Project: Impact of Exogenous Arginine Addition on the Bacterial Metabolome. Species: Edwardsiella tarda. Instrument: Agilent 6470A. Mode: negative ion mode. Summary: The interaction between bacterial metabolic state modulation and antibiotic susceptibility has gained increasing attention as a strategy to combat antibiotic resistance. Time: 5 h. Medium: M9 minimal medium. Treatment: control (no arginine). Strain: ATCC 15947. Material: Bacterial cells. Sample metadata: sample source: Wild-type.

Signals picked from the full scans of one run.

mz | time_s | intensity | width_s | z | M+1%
609.5576 | 670 | 5.6e6 | 12 | 1 | 43
341.2691 | 670 | 2.9e6 | 5 | 1 | 22
318.9517 | 671 | 7.8e5 | 54 | - | -
431.2387 | 671 | 2.3e6 | 5 | 1 | 22
112.9617 | 671 | 1.1e6 | 7 | - | -
635.2016 | 671 | 9.8e5 | 4 | 1 | 29
363.2514 | 672 | 5.6e6 | 4 | 1 | 22
499.2260 | 672 | 1.7e6 | 5 | 1 | 24
567.2135 | 672 | 1.5e6 | 5 | 1 | 30
424.1924 | 672 | 7.5e5 | 4 | - | -
306.9187 | 673 | 3.0e6 | 48 | - | -
334.9061 | 673 | 2.0e6 | 40 | - | -
317.9508 | 673 | 1.9e6 | 55 | - | -
298.9425 | 673 | 1.6e6 | 89 | - | -
238.9311 | 673 | 2.2e6 | 49 | - | -
374.9060 | 673 | 2.0e6 | 49 | - | -
240.9281 | 673 | 8.4e5 | 42 | - | -
250.9642 | 673 | 6.9e5 | 48 | - | -
266.9187 | 674 | 1.5e6 | 48 | - | -
112.9633 | 674 | 1.0e6 | 15 | - | -
113.0074 | 674 | 1.0e6 | 4 | - | -
198.9308 | 675 | 4.4e6 | 69 | - | -
723.5357 | 675 | 9.1e5 | 13 | 1 | 52
637.5890 | 675 | 7.0e5 | 20 | 1 | 48
591.2915 | 676 | 3.9e6 | 11 | 1 | 28
659.2785 | 676 | 1.1e6 | 11 | 1 | 29
112.9864 | 676 | 5.9e6 | 7 | - | -
113.0061 | 676 | 1.1e6 | 27 | - | -
412.1919 | 676 | 1.1e6 | 7 | - | -
759.1772 | 676 | 9.0e5 | 7 | - | -
487.2260 | 677 | 5.2e6 | 5 | 1 | 23
329.2693 | 677 | 3.2e6 | 4 | 1 | 21
383.1891 | 677 | 2.4e6 | 4 | 1 | 31
170.9431 | 677 | 9.4e5 | 47 | - | -
555.2135 | 677 | 3.8e6 | 5 | 1 | 25
623.2014 | 677 | 2.2e6 | 5 | 1 | 27
413.2216 | 677 | 2.1e6 | 6 | 1 | 22
691.1894 | 677 | 1.4e6 | 6 | 1 | 27
397.2441 | 677 | 1.2e6 | 5 | 1 | 28
589.5174 | 677 | 1.1e6 | 4 | 1 | 43
